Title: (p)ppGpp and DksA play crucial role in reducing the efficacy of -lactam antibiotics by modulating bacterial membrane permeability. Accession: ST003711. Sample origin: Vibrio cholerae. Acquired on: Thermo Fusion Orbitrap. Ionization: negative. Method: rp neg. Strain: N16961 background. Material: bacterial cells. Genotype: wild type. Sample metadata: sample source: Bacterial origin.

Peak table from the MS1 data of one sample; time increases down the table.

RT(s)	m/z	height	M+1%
125	147.9403	3.0e3	-
125	173.1183	2.9e3	-
127	353.8961	1.7e4	-
127	324.8810	6.0e3	-
127	240.9028	5.0e3	-
127	136.8942	4.7e3	-
127	278.8533	3.2e3	-
129	188.0564	5.7e3	-
129	253.8269	5.3e3	-
129	197.8522	4.1e3	-
129	193.8154	2.5e3	-
131	216.8771	2.0e4	-
131	329.9294	1.6e4	-
131	233.9469	1.5e4	-
131	232.9885	1.4e4	-
131	284.9318	1.3e4	-
131	257.9475	1.1e4	-
131	282.8412	1.0e4	-
131	268.9594	8.7e3	-
131	259.9466	8.1e3	-
131	256.8221	5.5e3	-
131	379.9119	5.0e3	-
131	196.9599	4.6e3	-
131	366.8700	3.2e3	-
131	181.9376	2.5e3	-
132	241.8843	2.7e4	-
132	277.8610	2.6e4	-
132	174.9779	2.4e4	-
132	279.8580	2.3e4	-
132	243.8813	1.8e4	-
132	311.9243	1.8e4	-
132	251.9131	1.5e4	-
132	204.9935	1.4e4	-
132	200.9717	1.4e4	-
132	274.9763	1.4e4	-
132	325.0890	1.2e4	-
132	287.9576	1.2e4	-
132	206.9153	1.1e4	-
132	281.8550	1.1e4	-
132	218.9446	9.5e3	-
132	278.9321	9.1e3	-
132	223.9789	8.7e3	-
132	126.0559	7.5e3	-
132	176.9749	7.2e3	-
132	224.8270	6.7e3	-
132	236.9687	6.0e3	-
132	139.0018	4.0e3	-
132	284.8384	3.4e3	-
132	194.8557	3.4e3	-
132	291.9665	3.2e3	-
132	244.9856	2.9e3	-
132	511.8531	2.6e3	-
134	199.8050	2.7e4	-
134	241.8991	1.3e4	-
134	247.0460	1.2e4	-
134	226.0156	7.4e3	-
134	151.0260	7.2e3	-
134	373.2095	5.5e3	-
134	212.8847	5.1e3	-
134	357.8729	4.1e3	-
134	237.9246	2.4e3	-
136	308.0989	1.8e4	-
136	161.8756	6.2e3	-
136	262.0934	5.9e3	-
136	209.9491	5.3e3	-
136	258.8192	5.1e3	-
136	347.0593	3.7e3	-
138	144.0301	7.9e3	-
138	170.9441	5.0e3	-
138	117.9357	4.7e3	-
138	220.8453	3.0e3	-
138	126.0195	2.4e3	-
138	88.0120	2.4e3	-
139	127.8701	1.2e4	-
139	147.0297	1.2e4	-
139	289.8857	5.9e3	-
139	295.9054	5.6e3	-
139	189.0405	5.2e3	-
139	257.9188	3.5e3	-
139	156.8947	3.2e3	-
141	91.0144	1.1e4	-
141	292.9090	8.1e3	-
141	232.9446	3.8e3	-
141	196.8848	3.8e3	-
141	192.9589	3.4e3	-
141	263.9555	3.3e3	-
141	452.9229	2.9e3	-
143	90.9927	1.7e4	-
143	307.8907	1.6e4	-
143	297.9008	5.0e3	-
143	265.8901	4.0e3	-
143	106.9435	3.9e3	-
143	309.8796	3.1e3	-
143	311.8336	3.0e3	-
143	127.0011	2.8e3	-
143	453.8211	2.5e3	-
145	187.8735	1.1e4	-
145	488.8287	8.0e3	-
145	325.9012	7.1e3	-
145	180.0665	6.1e3	-
